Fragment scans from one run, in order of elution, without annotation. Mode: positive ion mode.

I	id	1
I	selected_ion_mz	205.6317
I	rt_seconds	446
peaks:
95.087(393)
98.971(452)
112.988(410)
130.999(897)
131.024(487)
146.059(273)
149.013(999)
149.033(265)
151.065(478)
161.978(359)
175.000(367)
175.076(290)
198.020(393)
198.945(324)

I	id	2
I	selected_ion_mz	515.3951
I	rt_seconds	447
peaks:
184.078(86)
348.192(235)
349.414(112)
350.256(999)
350.356(114)
350.756(552)
350.937(88)
351.263(171)
359.273(86)
403.768(93)
405.260(95)
415.222(93)
445.201(97)
455.305(91)

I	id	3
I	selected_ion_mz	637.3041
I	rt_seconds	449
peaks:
304.258(347)
337.029(202)
350.758(157)
353.262(999)
354.267(629)
355.272(236)
393.087(233)
479.534(171)
525.240(162)
526.185(268)
527.186(171)
580.951(154)
581.242(917)
582.242(452)

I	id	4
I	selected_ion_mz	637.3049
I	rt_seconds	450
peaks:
158.959(121)
301.212(112)
304.259(267)
307.269(157)
353.265(999)
354.270(254)
388.268(132)
473.187(115)
525.180(415)
526.185(121)
581.241(878)
582.242(199)
583.246(163)
637.303(468)

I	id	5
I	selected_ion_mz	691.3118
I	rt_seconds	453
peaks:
144.102(240)
184.073(999)
212.225(289)
226.947(240)
238.221(200)
402.761(218)
403.280(249)
403.764(258)
413.270(351)
437.242(226)
525.367(271)
581.232(298)
642.790(204)
691.309(728)

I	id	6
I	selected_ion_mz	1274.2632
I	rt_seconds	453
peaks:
270.978(83)
353.197(108)
353.265(999)
355.280(79)
457.344(97)
609.310(112)
636.482(91)
637.305(85)
641.298(95)
692.289(105)
791.582(79)
943.972(114)
944.018(182)
945.005(161)

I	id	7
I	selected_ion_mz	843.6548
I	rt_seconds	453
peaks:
67.056(349)
184.074(611)
350.758(491)
409.040(341)
413.279(325)
513.332(452)
514.875(404)
562.509(333)
587.890(341)
625.316(349)
757.545(357)
784.568(428)
805.543(333)
843.646(999)

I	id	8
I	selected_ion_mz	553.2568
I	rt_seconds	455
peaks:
112.993(138)
139.029(152)
158.964(141)
220.934(132)
256.257(202)
271.224(161)
341.175(199)
349.218(146)
363.868(179)
395.889(164)
462.330(132)
474.417(135)
551.515(138)
553.253(999)

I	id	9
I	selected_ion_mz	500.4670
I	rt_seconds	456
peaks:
132.103(122)
158.961(181)
172.120(118)
236.248(120)
244.224(343)
245.230(230)
283.262(999)
284.263(195)
295.192(122)
327.233(120)
331.214(160)
407.300(146)
483.339(122)
500.470(484)

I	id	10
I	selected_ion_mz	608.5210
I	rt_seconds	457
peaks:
177.114(333)
209.072(309)
256.269(434)
277.142(280)
278.256(303)
285.304(285)
337.352(285)
353.270(999)
369.726(327)
423.167(303)
445.764(285)
542.282(309)
548.157(333)
606.514(303)

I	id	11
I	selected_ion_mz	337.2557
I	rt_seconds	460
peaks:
137.097(43)
150.090(82)
152.103(73)
182.115(42)
195.083(73)
204.937(33)
216.259(37)
224.128(999)
225.131(121)
226.134(46)
337.254(77)

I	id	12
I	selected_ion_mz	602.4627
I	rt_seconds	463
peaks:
133.005(121)
267.122(213)
283.847(114)
284.296(370)
285.304(121)
300.287(340)
301.208(159)
301.289(392)
394.311(123)
430.836(166)
516.266(114)
540.415(128)
600.460(314)
602.459(999)

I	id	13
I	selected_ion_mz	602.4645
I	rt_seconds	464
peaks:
191.173(115)
226.980(122)
256.262(232)
257.261(135)
284.293(115)
300.289(433)
314.049(117)
335.222(122)
437.445(135)
463.874(120)
546.333(120)
580.634(117)
600.455(120)
602.463(999)

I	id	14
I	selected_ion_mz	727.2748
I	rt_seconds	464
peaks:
111.079(122)
182.122(146)
184.072(582)
288.291(130)
361.270(133)
393.080(138)
413.259(127)
470.266(144)
536.503(127)
553.983(135)
583.535(144)
659.286(999)
660.294(281)
661.280(160)

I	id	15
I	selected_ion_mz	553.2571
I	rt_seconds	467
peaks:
186.171(116)
230.288(136)
240.912(134)
256.262(579)
306.116(121)
342.177(148)
359.195(146)
367.306(119)
390.840(124)
393.305(114)
472.093(121)
524.287(156)
550.875(111)
553.255(999)

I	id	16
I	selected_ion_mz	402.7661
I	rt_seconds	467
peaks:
104.129(283)
123.040(272)
140.032(300)
147.114(444)
166.059(461)
177.909(322)
184.073(982)
244.152(322)
267.701(278)
298.130(355)
339.181(283)
341.179(999)
343.191(727)
366.650(416)

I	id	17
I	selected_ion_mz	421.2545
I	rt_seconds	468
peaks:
111.081(168)
125.064(165)
147.117(999)
153.054(323)
161.134(188)
162.944(175)
184.072(165)
209.113(178)
219.091(198)
251.018(178)
262.054(175)
306.186(185)
313.207(171)
367.001(260)

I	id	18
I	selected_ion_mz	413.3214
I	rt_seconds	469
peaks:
105.075(283)
121.106(331)
145.100(325)
162.102(355)
183.122(295)
184.074(860)
198.968(325)
203.048(313)
208.133(283)
228.231(879)
267.795(295)
282.265(313)
309.085(331)
413.322(999)

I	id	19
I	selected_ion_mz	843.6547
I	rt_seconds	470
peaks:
184.072(257)
201.032(280)
218.021(339)
378.296(292)
394.331(292)
449.209(280)
553.273(286)
660.647(280)
672.241(275)
708.771(251)
722.840(304)
784.587(497)
785.573(280)
843.649(999)

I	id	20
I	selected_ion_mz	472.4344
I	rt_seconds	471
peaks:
175.013(71)
179.107(71)
198.962(83)
210.804(71)
251.999(85)
275.149(98)
283.263(999)
283.308(67)
284.263(299)
285.267(109)
297.271(73)
325.196(74)
326.711(69)
342.180(73)

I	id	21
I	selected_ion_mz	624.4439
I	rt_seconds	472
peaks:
247.132(67)
253.203(63)
260.143(67)
269.200(63)
312.327(61)
319.863(61)
361.228(70)
418.885(64)
462.316(63)
547.221(66)
548.273(72)
553.251(72)
622.422(70)
624.443(999)

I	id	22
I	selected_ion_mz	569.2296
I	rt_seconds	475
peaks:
184.073(150)
212.239(143)
228.234(160)
234.080(164)
303.883(157)
408.328(139)
409.294(185)
419.289(143)
464.368(150)
511.266(143)
519.584(157)
523.340(139)
566.474(185)
569.232(999)

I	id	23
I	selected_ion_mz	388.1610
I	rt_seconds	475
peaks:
121.913(721)
125.004(555)
172.053(666)
184.074(777)
215.932(805)
219.171(583)
286.939(569)
313.211(569)
317.192(999)
329.186(749)
337.206(597)
339.218(666)
341.201(569)
346.906(611)

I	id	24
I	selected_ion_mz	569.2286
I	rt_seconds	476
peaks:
147.119(442)
161.131(450)
167.018(442)
195.143(369)
197.098(459)
211.154(508)
301.944(491)
310.917(369)
324.874(524)
341.254(434)
352.246(377)
385.190(442)
566.462(450)
569.228(999)

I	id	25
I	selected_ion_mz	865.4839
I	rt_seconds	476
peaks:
158.970(125)
184.074(90)
226.948(100)
235.131(89)
409.777(66)
431.307(55)
517.501(52)
553.133(59)
553.255(999)
553.358(52)
554.257(320)
555.255(79)
659.286(53)
862.627(57)

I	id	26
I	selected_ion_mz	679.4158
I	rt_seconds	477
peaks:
169.198(155)
184.074(668)
220.941(152)
313.275(170)
318.169(149)
349.151(164)
440.251(357)
580.286(152)
581.241(598)
583.255(179)
637.298(999)
638.316(211)
677.404(328)
679.415(188)

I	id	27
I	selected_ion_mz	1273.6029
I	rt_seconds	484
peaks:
227.961(181)
635.370(135)
635.441(146)
637.304(999)
637.440(149)
638.305(818)
638.515(281)
639.051(146)
639.312(174)
639.524(185)
641.158(174)
642.799(128)
821.632(139)
1273.601(139)

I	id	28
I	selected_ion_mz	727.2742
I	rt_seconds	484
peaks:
171.115(144)
175.146(134)
184.074(482)
279.279(222)
361.268(327)
362.277(171)
367.176(129)
393.195(146)
431.798(132)
546.445(124)
581.253(119)
583.502(258)
659.283(999)
660.292(334)

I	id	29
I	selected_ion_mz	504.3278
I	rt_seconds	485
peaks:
95.087(317)
226.241(254)
228.232(999)
229.238(402)
236.125(259)
250.158(285)
269.703(275)
275.179(301)
304.219(354)
320.892(301)
442.289(307)
444.314(328)
501.411(423)
504.329(486)

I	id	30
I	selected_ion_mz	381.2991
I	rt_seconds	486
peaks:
115.038(265)
131.003(304)
131.963(344)
204.920(384)
237.160(324)
251.128(284)
253.213(337)
265.026(384)
295.191(463)
297.221(311)
313.200(999)
314.874(278)
331.214(549)
332.230(370)

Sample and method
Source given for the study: Bryozoan and Tunicates
Mass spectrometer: maXis
Preparation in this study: Invertebrate extracts analysed by UPLC-MS/MS on a maXis instrument.
Study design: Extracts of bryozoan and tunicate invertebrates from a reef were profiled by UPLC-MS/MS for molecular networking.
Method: UPLC-MS/MS, maXis
Material: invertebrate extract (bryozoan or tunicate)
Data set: Moorea Reef Invertebrate Interactions UPLC MS/MS
